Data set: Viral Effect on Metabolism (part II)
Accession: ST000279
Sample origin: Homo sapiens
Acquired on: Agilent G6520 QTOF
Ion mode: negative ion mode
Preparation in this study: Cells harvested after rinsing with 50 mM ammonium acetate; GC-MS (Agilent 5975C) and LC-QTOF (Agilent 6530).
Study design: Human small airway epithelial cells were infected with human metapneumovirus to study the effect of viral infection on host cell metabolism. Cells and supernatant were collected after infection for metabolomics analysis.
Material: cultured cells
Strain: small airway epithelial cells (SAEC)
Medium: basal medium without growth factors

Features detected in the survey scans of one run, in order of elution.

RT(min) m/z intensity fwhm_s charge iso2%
11.41 426.974 1.4e3 9 - -
11.41 400.865 1.4e3 23 - -
11.41 273.030 1.4e3 11 - -
11.41 498.266 1.3e3 35 - -
11.43 334.145 1.4e3 10 - -
11.43 326.902 1.3e3 20 - -
11.43 502.252 1.2e3 19 - -
11.44 195.051 1.5e3 26 - -
11.46 275.103 1.9e3 82 - -
11.46 245.048 1.4e3 8 - -
11.48 983.993 3.4e3 4 - -
11.48 305.029 3.2e3 20 - -
11.48 241.217 2.3e3 102 - -
11.48 253.217 2.2e3 91 - -
11.48 180.953 2.1e3 100 - -
11.48 1177.239 1.9e3 8 - -
11.48 448.265 1.9e3 49 - -
11.48 368.916 1.6e3 56 - -
11.48 311.173 1.4e3 27 - -
11.48 1062.020 1.3e3 167 - -
11.48 271.021 1.2e3 9 - -
11.49 349.041 1.3e3 20 - -
11.49 365.241 1.3e3 11 - -
11.51 302.947 2.3e3 64 - -
11.51 351.090 1.4e3 6 - -
11.53 430.970 1.2e3 48 - -
11.54 235.181 1.8e3 87 - -
11.54 366.843 1.4e3 56 - -
11.56 192.069 2.5e3 94 - -
11.56 463.290 2.1e3 29 - -
11.56 296.943 1.5e3 29 - -
11.58 347.211 1.5e3 16 - -
11.58 376.964 1.5e3 24 - -
11.58 232.921 1.4e3 18 - -
11.58 394.976 1.3e3 72 - -
11.59 391.243 1.8e3 46 - -
11.59 194.057 1.3e3 31 - -
11.59 199.171 1.2e3 15 - -
11.61 320.997 1.7e3 43 - -
11.63 243.076 2.5e3 53 - -
11.64 344.964 3.2e3 21 - -
11.64 220.943 2.6e3 77 - -
11.64 326.851 2.5e3 62 - -
11.64 503.278 1.8e3 34 - -
11.64 543.296 1.3e3 25 - -
11.66 254.955 2.8e3 8 - -
11.66 267.093 1.5e3 18 - -
11.66 474.268 1.4e3 14 - -
11.68 463.288 2.0e3 7 - -
11.69 435.283 2.0e3 23 - -
11.69 502.257 1.5e3 17 - -
11.69 318.916 1.4e3 15 - -
11.71 609.354 1.8e3 66 - -
11.71 495.286 1.3e3 23 - -
11.71 342.827 1.2e3 16 - -
11.73 262.074 2.0e3 121 - -
11.73 196.987 1.9e3 26 - -
11.73 471.260 1.4e3 7 - -
11.74 214.939 3.5e3 87 - -
11.74 347.214 1.5e3 9 - -
11.74 236.917 1.4e3 78 - -
11.76 291.099 2.3e3 28 - -
11.76 360.931 1.8e3 56 - -
11.76 318.920 1.6e3 25 - -
11.76 232.916 1.6e3 29 - -
11.78 238.904 1.7e3 71 - -
11.78 501.267 1.4e3 13 - -
11.78 271.022 1.3e3 8 - -
11.79 305.034 2.5e3 29 - -
11.79 476.323 1.5e3 18 - -
11.79 235.110 1.4e3 43 - -
11.81 275.053 1.5e3 10 - -
11.81 625.393 1.3e3 67 - -
11.81 307.031 1.3e3 9 - -
11.83 608.380 1.5e3 24 - -
11.84 209.069 3.5e3 180 - -
11.86 448.264 1.9e3 32 - -
11.86 292.915 1.4e3 20 - -
11.88 376.961 1.5e3 27 - -
11.89 239.092 1.2e3 21 - -
11.91 512.316 1.6e3 8 - -
11.91 354.857 1.3e3 13 - -
11.94 273.021 2.2e3 35 - -
11.94 236.863 1.4e3 56 - -
11.94 254.882 1.4e3 10 - -
11.94 637.343 1.3e3 14 - -
11.94 505.268 1.3e3 11 - -
11.94 312.911 1.2e3 12 - -
11.96 181.003 3.2e3 32 - -
11.96 344.969 2.4e3 6 - -
11.96 501.272 1.3e3 11 - -
11.96 512.311 1.3e3 41 - -
11.96 236.861 1.2e3 11 - -
11.98 278.927 2.0e3 69 - -
11.98 502.257 1.9e3 5 - -
11.98 391.243 1.5e3 7 - -
11.99 302.888 1.4e3 63 - -
11.99 194.981 1.2e3 5 - -
12.01 337.232 1.5e3 43 - -
12.01 318.916 1.4e3 11 - -
12.01 287.225 1.3e3 13 - -
12.03 275.052 1.5e3 32 - -
12.04 417.269 2.2e3 53 - -
12.04 530.296 1.4e3 43 - -
12.04 296.943 1.3e3 8 - -
12.06 94.981 3.1e3 94 - -
12.06 254.953 2.8e3 5 - -
12.06 490.280 1.7e3 9 - -
12.08 263.104 1.5e3 24 - -
12.09 475.302 2.0e3 50 - -
12.13 289.078 2.7e3 31 - -
12.13 347.212 1.6e3 19 - -
12.13 394.974 1.5e3 43 - -
12.13 446.252 1.4e3 36 - -
12.13 565.323 1.4e3 32 - -
12.13 380.976 1.2e3 18 - -
12.14 494.297 2.2e3 112 - -
12.14 486.254 1.4e3 45 - -
12.16 280.984 2.1e3 9 - -
12.16 365.231 2.1e3 35 - -
12.16 591.334 2.1e3 68 - -
12.16 231.979 1.7e3 72 - -
12.16 261.126 1.5e3 8 - -
12.18 418.253 2.0e3 83 - -
12.18 255.021 1.4e3 53 - -
12.18 502.258 1.3e3 6 - -
12.18 194.060 1.2e3 11 - -
12.19 273.021 2.2e3 18 - -
12.19 192.903 1.5e3 70 - -
12.19 230.914 1.4e3 67 - -
12.21 192.957 3.2e3 65 - -
12.21 254.958 3.2e3 11 - -
12.21 476.329 2.1e3 8 - -
12.21 191.067 1.2e3 5 - -
12.23 460.305 1.6e3 14 - -
12.24 417.264 1.9e3 12 - -
12.24 347.215 1.7e3 8 - -
12.24 450.304 1.4e3 10 - -
12.26 505.275 2.0e3 23 - -
12.26 246.982 1.7e3 24 - -
12.28 270.930 2.1e3 41 - -
12.28 344.979 1.9e3 10 - -
12.28 490.285 1.8e3 13 - -
12.28 538.326 1.3e3 25 - -
12.28 178.983 1.3e3 59 - -
12.28 399.145 1.3e3 12 - -
12.29 254.954 3.0e3 5 - -
12.29 232.919 1.8e3 43 - -
12.29 388.134 1.7e3 44 - -
12.29 516.292 1.6e3 61 - -
12.29 116.999 1.4e3 9 - -
12.29 287.224 1.2e3 16 - -
12.31 305.039 1.9e3 22 - -
12.31 445.271 1.4e3 11 - -
12.33 529.283 2.1e3 8 - -
12.33 196.990 2.0e3 61 - -
12.33 351.095 1.6e3 71 - -
12.33 420.249 1.2e3 54 - -
12.34 165.036 2.3e3 18 - -
12.34 275.104 2.0e3 29 - -
12.34 211.066 2.0e3 50 - -
12.36 325.023 1.9e3 33 - -
12.36 490.290 1.8e3 7 - -
12.38 151.027 4.0e3 25 - -
12.38 531.286 2.5e3 75 - -
12.38 121.029 2.1e3 154 - -
12.38 530.305 1.8e3 59 - -
12.38 308.100 1.8e3 8 - -
12.38 271.024 1.5e3 24 - -
12.39 516.287 1.8e3 5 - -
12.39 375.187 1.4e3 33 - -
12.39 592.328 1.4e3 94 - -
12.41 357.221 1.8e3 19 - -
12.41 450.309 1.6e3 13 - -
12.41 263.104 1.5e3 9 - -
12.41 373.209 1.4e3 32 - -
12.41 357.166 1.3e3 8 - -
12.41 441.292 1.3e3 43 - -
12.41 664.341 1.2e3 6 - -
12.43 271.083 3.0e3 47 - -
12.43 663.363 2.4e3 163 - -
12.43 446.247 1.9e3 13 - -
12.43 624.402 1.5e3 86 - -
12.43 565.313 1.3e3 24 - -
12.44 194.941 3.0e3 115 - -
12.44 503.278 2.9e3 67 - -
12.44 173.958 2.2e3 73 - -
12.44 545.289 1.4e3 25 - -
12.46 210.914 2.1e3 76 - -
12.46 495.285 1.2e3 40 - -
12.48 254.957 3.0e3 17 - -
12.48 472.253 2.5e3 67 - -
12.48 155.947 1.5e3 45 - -
12.49 357.215 1.8e3 10 - -
12.49 543.299 1.5e3 69 - -
12.49 499.275 1.4e3 20 - -
12.49 664.352 1.3e3 32 - -
12.49 485.285 1.3e3 19 - -
12.51 505.273 1.9e3 32 - -
12.51 327.015 1.3e3 70 - -
